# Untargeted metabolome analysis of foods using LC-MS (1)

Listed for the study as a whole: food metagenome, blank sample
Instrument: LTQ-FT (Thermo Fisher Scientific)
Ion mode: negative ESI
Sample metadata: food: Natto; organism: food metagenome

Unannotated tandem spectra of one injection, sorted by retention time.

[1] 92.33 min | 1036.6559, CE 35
DOMINANT [over 30%]	1019.632 1020.614
INTERMEDIATE [5 to 30%]	452.351 453.406 695.609 795.544 1001.616
MINOR [up to 5%]	339.292 694.601 696.575 709.622 777.566 1002.698

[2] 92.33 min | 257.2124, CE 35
DOMINANT [over 30%]	211.140 212.101 213.183 239.096
INTERMEDIATE [5 to 30%]	115.987 129.922 155.116 173.117 185.179 186.034 193.160 195.054 197.172 215.054 229.025
MINOR [up to 5%]	135.869 143.107 182.213 187.182 219.075 221.137 225.151

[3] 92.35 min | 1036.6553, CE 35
DOMINANT [over 30%]	1018.559
INTERMEDIATE [5 to 30%]	452.379 694.708 794.530 1000.554
MINOR [up to 5%]	339.272 694.067 708.679 776.543

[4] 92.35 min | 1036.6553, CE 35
DOMINANT [over 30%]	1018.646 1019.590
INTERMEDIATE [5 to 30%]	452.381 453.392 694.605 695.587 776.545 794.498 1000.677 1001.722
MINOR [up to 5%]	339.318 665.526 693.929 708.606 709.650 777.561 792.489 795.620 862.539

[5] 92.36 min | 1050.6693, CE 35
DOMINANT [over 30%]	1032.663 1033.622
INTERMEDIATE [5 to 30%]	452.397 708.595 709.608 795.554 796.569 1014.658 1015.636
MINOR [up to 5%]	339.348 453.343 776.574 777.616 794.524 806.569 813.569 814.548 876.611

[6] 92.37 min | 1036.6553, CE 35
DOMINANT [over 30%]	1019.638 1020.716
INTERMEDIATE [5 to 30%]	452.361 453.395 694.522 695.546 696.608 777.586 795.533 1001.721 1002.735
MINOR [up to 5%]	339.386 340.315 454.512 776.471 778.484 793.605 794.581 796.574 798.455 863.584

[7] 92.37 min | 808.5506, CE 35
DOMINANT [over 30%]	279.324
INTERMEDIATE [5 to 30%]	546.392
MINOR [up to 5%]	528.455

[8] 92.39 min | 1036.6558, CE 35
DOMINANT [over 30%]	1019.667 1020.618
INTERMEDIATE [5 to 30%]	452.426 453.365 695.852 696.656 795.303 1002.668
MINOR [up to 5%]	339.320 454.423 694.952 709.601 777.633 778.534 796.614 1001.583

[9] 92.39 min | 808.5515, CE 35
DOMINANT [over 30%]	279.306
INTERMEDIATE [5 to 30%]	546.345
MINOR [up to 5%]	528.320

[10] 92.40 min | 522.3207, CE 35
DOMINANT [over 30%]	255.264
INTERMEDIATE [5 to 30%]	266.183
MINOR [up to 5%]	284.197

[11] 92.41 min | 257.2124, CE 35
DOMINANT [over 30%]	185.148 211.193 239.188 241.234
INTERMEDIATE [5 to 30%]	130.095 163.030 195.011 215.176 227.170
MINOR [up to 5%]	116.129 139.946 183.033 194.139 228.096 237.162

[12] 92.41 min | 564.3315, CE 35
DOMINANT [over 30%]	504.414
INTERMEDIATE [5 to 30%]	545.399
